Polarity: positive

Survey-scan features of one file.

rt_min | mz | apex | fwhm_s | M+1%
12.13 | 101.006 | 6.9e0 | 7 | -
12.15 | 143.966 | 4.2e1 | 3 | -
12.16 | 371.293 | 5.5e1 | 5 | -
12.16 | 110.020 | 3.6e1 | 4 | -
12.16 | 115.969 | 3.5e1 | 10 | -
12.16 | 124.983 | 4.1e0 | 5 | -
12.18 | 183.971 | 1.0e1 | 4 | -
12.18 | 102.505 | 7.1e0 | 8 | -
12.19 | 111.518 | 3.2e1 | 6 | -
12.19 | 125.970 | 1.8e1 | 5 | -
12.19 | 283.240 | 1.2e1 | 4 | -
12.19 | 321.852 | 3.0e0 | 6 | -
12.20 | 327.258 | 3.7e1 | 7 | -
12.21 | 143.962 | 4.8e1 | 4 | -
12.23 | 101.512 | 1.0e1 | 4 | -
12.24 | 187.999 | 3.0e0 | 4 | -
12.24 | 115.970 | 3.8e1 | 6 | -
12.24 | 108.965 | 1.3e1 | 6 | -
12.24 | 101.969 | 5.1e0 | 4 | -
12.25 | 246.881 | 4.1e0 | 5 | -
12.26 | 113.966 | 5.0e1 | 16 | -
12.26 | 111.522 | 4.7e1 | 27 | -
12.27 | 186.971 | 4.9e1 | 5 | -
12.27 | 140.957 | 2.7e1 | 3 | -
12.27 | 243.891 | 1.4e1 | 4 | -
12.27 | 144.986 | 1.3e1 | 4 | -
12.29 | 140.998 | 3.3e1 | 3 | -
12.30 | 139.990 | 7.7e1 | 10 | -
12.30 | 110.520 | 1.1e1 | 3 | -
12.30 | 433.231 | 1.1e1 | 5 | -
12.30 | 165.991 | 2.8e1 | 14 | -
12.30 | 113.018 | 2.3e1 | 9 | -
12.30 | 142.982 | 1.9e1 | 8 | -
12.30 | 117.964 | 1.7e1 | 6 | -
12.30 | 102.510 | 7.1e0 | 3 | -
12.32 | 145.974 | 1.0e1 | 5 | -
12.33 | 128.958 | 2.6e1 | 4 | -
12.33 | 156.992 | 1.9e1 | 4 | -
12.33 | 101.500 | 5.6e0 | 4 | -
12.34 | 139.993 | 7.7e1 | 8 | -
12.34 | 140.947 | 1.5e1 | 5 | -
12.35 | 143.967 | 5.1e1 | 5 | -
12.37 | 149.957 | 1.3e1 | 5 | -
12.37 | 167.997 | 9.1e0 | 6 | -
12.38 | 115.965 | 3.6e1 | 8 | -
12.38 | 244.894 | 4.1e0 | 7 | -
12.39 | 144.984 | 1.4e1 | 4 | -
12.41 | 139.990 | 7.8e1 | 5 | -
12.41 | 141.968 | 6.9e1 | 4 | -
12.41 | 112.518 | 3.3e1 | 10 | -
12.41 | 184.993 | 5.5e1 | 23 | -
12.42 | 597.300 | 9.1e0 | 3 | -
12.43 | 117.958 | 1.3e1 | 7 | -
12.43 | 605.426 | 9.7e0 | 4 | -
12.44 | 223.994 | 3.8e1 | 12 | -
12.44 | 100.014 | 2.1e1 | 9 | -
12.44 | 159.986 | 1.1e1 | 5 | -
12.44 | 112.973 | 9.1e0 | 3 | -
12.44 | 139.024 | 7.2e0 | 4 | -
12.45 | 128.953 | 2.6e1 | 10 | -
12.46 | 143.963 | 4.9e1 | 9 | -
12.46 | 243.893 | 2.3e1 | 7 | -
12.46 | 151.972 | 6.1e0 | 6 | -
12.46 | 138.983 | 1.1e1 | 5 | -
12.49 | 468.417 | 9.6e0 | 4 | -
12.50 | 158.963 | 4.5e1 | 4 | -
12.50 | 144.985 | 1.2e1 | 5 | -
12.50 | 539.337 | 1.0e1 | 5 | -
12.51 | 165.994 | 3.6e1 | 3 | -
12.51 | 518.462 | 6.1e0 | 4 | -
12.52 | 145.960 | 2.3e1 | 8 | -
12.52 | 117.968 | 1.1e1 | 4 | -
12.52 | 114.021 | 1.3e1 | 4 | -
12.52 | 101.013 | 8.1e0 | 8 | -
12.52 | 523.837 | 4.1e0 | 5 | -
12.53 | 522.364 | 7.7e1 | 9 | -
12.53 | 110.020 | 4.6e1 | 48 | -
12.53 | 140.955 | 1.9e1 | 4 | -
12.53 | 100.008 | 1.4e1 | 4 | -
12.54 | 579.301 | 2.3e1 | 3 | -
12.54 | 149.027 | 2.2e1 | 2 | -
12.55 | 117.960 | 2.1e1 | 5 | -
12.55 | 110.523 | 6.1e0 | 6 | -
12.55 | 146.970 | 6.1e0 | 5 | -
12.56 | 159.968 | 9.1e0 | 5 | -
12.56 | 109.977 | 5.1e0 | 4 | -
12.57 | 115.967 | 4.0e1 | 6 | -
12.57 | 137.968 | 2.4e1 | 4 | -
12.57 | 301.148 | 4.8e1 | 5 | -
12.58 | 283.212 | 1.1e1 | 6 | -
12.58 | 101.506 | 1.1e1 | 9 | -
12.58 | 110.977 | 6.9e0 | 6 | -
12.59 | 108.018 | 7.2e0 | 5 | -
12.61 | 130.970 | 1.7e1 | 6 | -
12.61 | 112.962 | 9.7e0 | 3 | -
12.61 | 102.090 | 7.1e0 | 4 | -
12.62 | 517.373 | 2.0e1 | 3 | -
12.62 | 155.973 | 8.1e0 | 4 | -
12.62 | 100.960 | 7.1e0 | 6 | -
12.62 | 171.986 | 4.1e0 | 5 | -
12.62 | 265.880 | 1.3e1 | 3 | -
12.65 | 144.986 | 1.3e1 | 7 | -
12.65 | 245.903 | 1.2e1 | 3 | -
12.66 | 100.010 | 2.2e1 | 5 | -
12.67 | 112.518 | 3.2e1 | 6 | -
12.68 | 473.351 | 4.4e1 | 4 | -
12.68 | 114.076 | 1.2e1 | 3 | -
12.69 | 113.967 | 4.2e1 | 6 | -
12.70 | 128.957 | 2.7e1 | 4 | -
12.70 | 102.091 | 1.2e1 | 2 | -
12.70 | 163.992 | 1.1e1 | 5 | -
12.71 | 130.966 | 1.5e1 | 6 | -
12.71 | 114.963 | 4.1e0 | 4 | -
12.72 | 137.965 | 1.6e1 | 4 | -
12.72 | 258.916 | 7.4e0 | 5 | -
12.73 | 113.511 | 4.1e0 | 5 | -
12.73 | 115.971 | 3.6e1 | 3 | -
12.75 | 178.998 | 1.6e1 | 5 | -
12.75 | 108.523 | 5.1e0 | 3 | -
12.76 | 140.998 | 3.6e1 | 10 | -
12.77 | 141.962 | 5.2e1 | 5 | -
12.77 | 101.005 | 9.1e0 | 4 | -
12.78 | 102.509 | 1.0e1 | 3 | -
12.78 | 102.029 | 7.1e0 | 3 | -
12.79 | 473.334 | 2.3e1 | 3 | -
12.79 | 113.016 | 3.4e1 | 7 | -
12.79 | 165.991 | 3.1e1 | 4 | -
12.79 | 145.970 | 1.6e1 | 5 | -
12.79 | 110.524 | 6.1e0 | 3 | -
12.81 | 130.973 | 2.2e1 | 4 | -
12.81 | 407.333 | 1.3e1 | 4 | -
12.81 | 185.993 | 7.4e0 | 6 | -
12.81 | 286.928 | 7.1e0 | 4 | -
12.81 | 155.974 | 5.7e0 | 4 | -
12.83 | 114.015 | 1.2e1 | 7 | -
12.84 | 149.035 | 7.9e0 | 4 | -
12.84 | 143.961 | 5.7e1 | 6 | -
12.85 | 286.882 | 4.1e0 | 4 | -
12.87 | 117.965 | 1.7e1 | 8 | -
12.88 | 125.968 | 2.2e1 | 4 | -
12.88 | 149.990 | 1.4e1 | 9 | -
12.88 | 112.967 | 6.1e0 | 3 | -
12.90 | 141.976 | 8.5e1 | 6 | -
12.90 | 145.963 | 2.8e1 | 5 | -
12.90 | 101.068 | 1.7e1 | 3 | -
12.90 | 184.992 | 7.4e1 | 15 | -
12.90 | 140.996 | 3.9e1 | 3 | -
12.90 | 672.631 | 4.1e0 | 4 | -
12.94 | 363.313 | 2.0e1 | 4 | -
12.94 | 394.343 | 5.1e0 | 4 | -
12.95 | 100.958 | 1.1e1 | 7 | -
12.96 | 101.073 | 1.6e1 | 5 | -
12.96 | 101.508 | 1.5e1 | 7 | -
12.97 | 140.996 | 4.6e1 | 5 | -
12.97 | 178.996 | 1.6e1 | 10 | -
12.97 | 151.981 | 9.1e0 | 6 | -
12.97 | 727.466 | 4.1e0 | 3 | -
12.98 | 624.668 | 3.0e0 | 4 | -
12.99 | 223.996 | 3.9e1 | 4 | -
12.99 | 127.979 | 3.0e0 | 4 | -
13.00 | 111.976 | 1.3e1 | 3 | -
13.00 | 155.973 | 8.1e0 | 4 | -
13.01 | 144.979 | 1.3e1 | 6 | -
13.01 | 111.912 | 5.1e0 | 4 | -
13.01 | 116.972 | 4.8e0 | 5 | -
13.01 | 182.965 | 6.3e1 | 5 | -
13.01 | 158.966 | 3.7e1 | 5 | -
13.01 | 274.851 | 9.1e0 | 4 | -
13.01 | 619.450 | 7.1e0 | 7 | -
13.02 | 341.268 | 4.7e1 | 5 | -
13.02 | 531.423 | 8.3e0 | 5 | -
13.03 | 139.992 | 9.4e1 | 41 | -
13.03 | 113.967 | 3.7e1 | 7 | -
13.03 | 112.522 | 3.1e1 | 4 | -
13.03 | 108.963 | 1.5e1 | 3 | -
13.04 | 140.958 | 2.8e1 | 5 | -
13.04 | 512.435 | 7.1e0 | 4 | -
13.04 | 205.219 | 3.0e0 | 3 | -
13.05 | 149.948 | 6.4e0 | 3 | -
13.06 | 156.992 | 2.2e1 | 3 | -
13.06 | 128.955 | 1.6e1 | 4 | -
13.06 | 183.967 | 1.0e1 | 5 | -
13.06 | 128.959 | 2.1e1 | 5 | -
13.06 | 110.973 | 8.3e0 | 5 | -
13.07 | 145.960 | 2.0e1 | 3 | -
13.07 | 117.963 | 1.8e1 | 6 | -
13.07 | 895.508 | 1.2e1 | 4 | -
13.09 | 538.556 | 8.5e0 | 3 | -
13.10 | 141.960 | 4.6e1 | 5 | -
13.10 | 113.017 | 4.1e1 | 22 | -
13.10 | 112.110 | 4.1e0 | 7 | -
13.12 | 112.520 | 3.6e1 | 7 | -
13.12 | 570.474 | 1.4e1 | 5 | -
13.12 | 108.963 | 1.1e1 | 7 | -
13.12 | 184.991 | 6.3e1 | 3 | -
13.12 | 286.903 | 1.0e1 | 4 | -
13.12 | 578.565 | 1.0e1 | 5 | -
13.12 | 109.022 | 6.1e0 | 5 | -
13.13 | 142.991 | 2.4e1 | 4 | -
13.14 | 110.020 | 4.1e1 | 12 | -
13.14 | 100.010 | 1.8e1 | 5 | -
13.15 | 223.997 | 4.5e1 | 5 | -
13.16 | 156.998 | 2.0e1 | 7 | -
13.16 | 112.963 | 9.1e0 | 3 | -
13.17 | 115.966 | 4.2e1 | 9 | -
13.17 | 575.383 | 1.1e1 | 3 | -
13.17 | 112.516 | 3.8e1 | 9 | -
13.17 | 154.974 | 3.5e1 | 3 | -
13.17 | 179.011 | 7.3e0 | 3 | -
13.18 | 552.552 | 7.1e0 | 5 | -
13.18 | 254.866 | 3.0e0 | 3 | -
13.20 | 141.000 | 4.3e1 | 7 | -
13.21 | 114.079 | 1.1e1 | 4 | -
13.22 | 165.992 | 3.3e1 | 9 | -
13.22 | 126.976 | 1.2e1 | 5 | -
13.23 | 111.522 | 6.1e1 | 45 | -
13.23 | 114.015 | 1.3e1 | 6 | -
13.23 | 149.995 | 1.0e1 | 4 | -
13.23 | 100.509 | 6.7e1 | 53 | -
13.23 | 140.950 | 2.0e1 | 5 | -
13.23 | 108.973 | 9.1e0 | 5 | -
13.23 | 101.963 | 7.1e0 | 14 | -
13.23 | 100.954 | 5.4e0 | 4 | -
13.24 | 112.975 | 7.2e0 | 4 | -
13.24 | 534.507 | 7.1e0 | 6 | -
13.25 | 141.002 | 4.2e1 | 6 | -
13.25 | 223.994 | 3.6e1 | 3 | -
13.25 | 102.038 | 9.1e0 | 9 | -
13.25 | 100.976 | 3.8e0 | 5 | -
13.26 | 243.889 | 3.5e1 | 7 | -
13.26 | 100.013 | 2.2e1 | 4 | -
13.26 | 338.269 | 1.7e1 | 6 | -
13.26 | 187.987 | 6.1e0 | 4 | -
13.27 | 112.519 | 3.8e1 | 5 | -
13.28 | 100.511 | 6.6e1 | 7 | -
13.28 | 101.014 | 1.0e1 | 4 | -
13.28 | 560.501 | 5.1e0 | 4 | -
13.28 | 158.971 | 3.1e1 | 7 | -
13.28 | 157.005 | 1.3e1 | 6 | -
13.28 | 114.970 | 7.5e0 | 4 | -
13.29 | 108.023 | 1.1e1 | 6 | -
13.30 | 182.970 | 7.4e1 | 6 | -
13.30 | 138.978 | 1.8e1 | 6 | -
13.30 | 108.969 | 1.2e1 | 3 | -
13.31 | 113.966 | 4.2e1 | 9 | -
13.31 | 602.590 | 6.1e0 | 5 | -
13.32 | 100.017 | 1.7e1 | 5 | -
13.32 | 109.966 | 5.7e0 | 3 | -
13.33 | 184.994 | 6.8e1 | 7 | -
13.33 | 154.968 | 3.4e1 | 3 | -
13.33 | 130.973 | 1.2e1 | 3 | -
13.34 | 101.070 | 2.1e1 | 9 | -
13.34 | 114.009 | 1.2e1 | 4 | -
13.35 | 125.970 | 2.0e1 | 4 | -
13.36 | 140.996 | 4.2e1 | 6 | -
13.36 | 284.921 | 1.5e1 | 4 | -
13.36 | 144.978 | 1.4e1 | 4 | -
13.36 | 166.972 | 1.2e1 | 5 | -
13.36 | 570.464 | 8.1e0 | 4 | -
13.37 | 141.008 | 4.0e1 | 5 | -
13.37 | 241.890 | 2.9e1 | 5 | -
13.38 | 113.020 | 3.8e1 | 10 | -
13.38 | 341.890 | 6.1e0 | 4 | -
13.39 | 143.961 | 5.2e1 | 4 | -
13.39 | 138.966 | 1.2e1 | 4 | -
13.39 | 151.978 | 1.0e1 | 3 | -
13.39 | 108.019 | 8.1e0 | 5 | -
13.39 | 115.968 | 4.5e1 | 20 | -
13.39 | 424.407 | 8.9e0 | 4 | -
13.41 | 154.972 | 4.6e1 | 5 | -
13.41 | 464.417 | 8.1e0 | 5 | -
13.42 | 184.990 | 8.0e1 | 11 | -
13.42 | 113.971 | 3.6e1 | 5 | -
13.42 | 624.642 | 6.6e0 | 4 | -
13.42 | 568.573 | 6.1e0 | 5 | -
13.43 | 141.992 | 4.9e1 | 5 | -
13.44 | 143.967 | 6.9e1 | 24 | -
13.44 | 137.969 | 2.1e1 | 8 | -
13.44 | 125.972 | 1.5e1 | 4 | -
13.44 | 674.673 | 4.1e0 | 5 | -
13.44 | 109.517 | 3.3e0 | 5 | -
13.45 | 153.989 | 7.8e0 | 5 | -
13.45 | 496.459 | 6.1e0 | 7 | -
13.45 | 112.518 | 3.7e1 | 7 | -
13.46 | 167.991 | 1.2e1 | 7 | -
13.46 | 130.962 | 6.2e0 | 4 | -
13.46 | 215.905 | 6.1e0 | 3 | -
13.47 | 182.973 | 7.3e1 | 6 | -
13.47 | 102.098 | 4.3e0 | 4 | -
13.47 | 426.404 | 4.1e0 | 3 | -
13.48 | 139.994 | 9.2e1 | 12 | -
13.48 | 487.372 | 2.6e1 | 2 | -
13.48 | 102.510 | 5.1e0 | 4 | -
13.49 | 114.985 | 5.3e0 | 4 | -
13.49 | 523.491 | 5.1e0 | 4 | -
13.50 | 128.950 | 1.5e1 | 4 | -
13.50 | 156.991 | 1.5e1 | 7 | -
13.50 | 338.278 | 2.6e1 | 4 | -
13.51 | 165.993 | 3.4e1 | 7 | -
13.51 | 195.992 | 1.4e1 | 7 | -
13.51 | 636.652 | 9.1e0 | 6 | -
13.52 | 139.990 | 9.7e1 | 5 | -
13.52 | 564.577 | 1.0e1 | 5 | -
13.53 | 114.016 | 1.2e1 | 3 | -
13.53 | 493.142 | 7.0e0 | 3 | -
13.54 | 111.523 | 7.0e1 | 16 | -
13.54 | 630.591 | 6.1e0 | 5 | -
13.54 | 110.943 | 3.0e0 | 8 | -
13.55 | 145.963 | 3.3e1 | 5 | -
13.55 | 491.164 | 1.5e1 | 7 | -
13.55 | 108.027 | 1.4e1 | 2 | -
13.55 | 466.429 | 8.1e0 | 7 | -
13.55 | 239.876 | 3.0e0 | 5 | -
13.56 | 113.965 | 3.3e1 | 7 | -
13.56 | 101.072 | 2.5e1 | 8 | -
13.56 | 594.588 | 1.6e1 | 4 | -
13.56 | 101.013 | 1.0e1 | 4 | -
13.56 | 109.978 | 5.1e0 | 5 | -
13.57 | 137.965 | 2.0e1 | 6 | -
13.57 | 664.646 | 6.1e0 | 3 | -
13.58 | 124.953 | 9.4e0 | 3 | -
13.59 | 141.002 | 4.8e1 | 5 | -
13.59 | 101.508 | 1.4e1 | 11 | -
13.59 | 112.963 | 8.1e0 | 4 | -
13.60 | 117.958 | 1.7e1 | 5 | -
13.60 | 435.260 | 1.7e1 | 4 | -
13.61 | 158.972 | 3.5e1 | 6 | -
13.61 | 350.292 | 6.1e0 | 6 | -
13.61 | 337.280 | 5.7e1 | 8 | -
13.61 | 114.020 | 1.2e1 | 5 | -
13.62 | 113.018 | 3.4e1 | 10 | -
13.62 | 100.012 | 2.6e1 | 8 | -
13.62 | 137.980 | 1.4e1 | 6 | -
13.62 | 510.494 | 8.1e0 | 6 | -
13.62 | 354.929 | 6.1e0 | 4 | -
13.63 | 184.990 | 7.4e1 | 6 | -
13.63 | 562.517 | 9.1e0 | 5 | -
13.65 | 101.067 | 2.2e1 | 5 | -
13.66 | 223.992 | 5.2e1 | 9 | -
13.66 | 145.956 | 3.0e1 | 8 | -
13.66 | 138.970 | 1.5e1 | 5 | -
13.66 | 140.996 | 5.1e1 | 6 | -
13.66 | 147.940 | 8.6e0 | 6 | -
13.67 | 629.538 | 5.1e0 | 5 | -
13.68 | 144.991 | 1.5e1 | 4 | -
13.68 | 101.964 | 8.1e0 | 4 | -
13.69 | 313.911 | 1.1e1 | 5 | -
13.70 | 110.020 | 4.2e1 | 27 | -
13.70 | 165.992 | 3.2e1 | 5 | -
13.70 | 117.960 | 1.3e1 | 3 | -
13.70 | 102.030 | 7.7e0 | 6 | -
13.71 | 165.986 | 2.1e1 | 7 | -
13.71 | 187.996 | 5.5e0 | 5 | -
13.72 | 130.974 | 9.1e0 | 3 | -
13.72 | 125.968 | 1.3e1 | 5 | -
13.73 | 522.515 | 1.2e1 | 7 | -
13.73 | 604.626 | 8.1e0 | 5 | -
13.74 | 112.119 | 8.1e0 | 4 | -
13.74 | 295.895 | 6.1e0 | 6 | -
13.75 | 138.976 | 2.7e1 | 4 | -
13.76 | 336.336 | 1.2e1 | 3 | -
13.76 | 102.096 | 7.1e0 | 7 | -
13.77 | 182.970 | 8.0e1 | 10 | -
13.77 | 186.984 | 3.8e1 | 8 | -
13.79 | 102.096 | 7.1e0 | 7 | -
13.80 | 140.998 | 5.7e1 | 21 | -
13.80 | 113.017 | 4.5e1 | 13 | -
13.83 | 452.443 | 2.1e1 | 4 | -
13.83 | 284.909 | 1.7e1 | 5 | -
13.83 | 141.985 | 5.8e1 | 13 | -
13.83 | 112.516 | 4.1e1 | 13 | -
13.83 | 101.071 | 2.3e1 | 3 | -
13.83 | 519.470 | 7.1e0 | 5 | -
13.84 | 143.965 | 7.8e1 | 11 | -
13.85 | 223.989 | 5.0e1 | 5 | -
13.85 | 746.580 | 1.1e1 | 5 | -
13.86 | 111.967 | 6.1e0 | 3 | -
13.87 | 417.255 | 1.0e1 | 6 | -
13.87 | 335.267 | 9.1e0 | 5 | -
13.88 | 385.309 | 2.8e1 | 6 | -
13.88 | 100.009 | 2.5e1 | 11 | -
13.88 | 588.561 | 1.4e1 | 5 | -
13.88 | 126.974 | 1.1e1 | 5 | -
13.88 | 615.557 | 9.4e0 | 4 | -
13.88 | 112.521 | 4.0e1 | 17 | -
13.88 | 110.022 | 3.0e1 | 4 | -
13.88 | 117.966 | 1.3e1 | 6 | -
13.88 | 595.625 | 7.1e0 | 3 | -
13.92 | 478.444 | 1.5e1 | 4 | -
13.92 | 526.528 | 1.5e1 | 4 | -
13.93 | 143.963 | 7.1e1 | 7 | -
13.93 | 108.962 | 7.1e0 | 7 | -
13.94 | 101.074 | 2.7e1 | 3 | -
13.94 | 574.523 | 1.2e1 | 4 | -
13.94 | 115.968 | 3.7e1 | 7 | -
13.95 | 751.488 | 8.1e0 | 4 | -
13.95 | 250.874 | 6.1e0 | 4 | -
13.96 | 117.962 | 1.6e1 | 4 | -
13.96 | 114.025 | 6.1e0 | 5 | -
13.97 | 158.966 | 2.1e1 | 7 | -
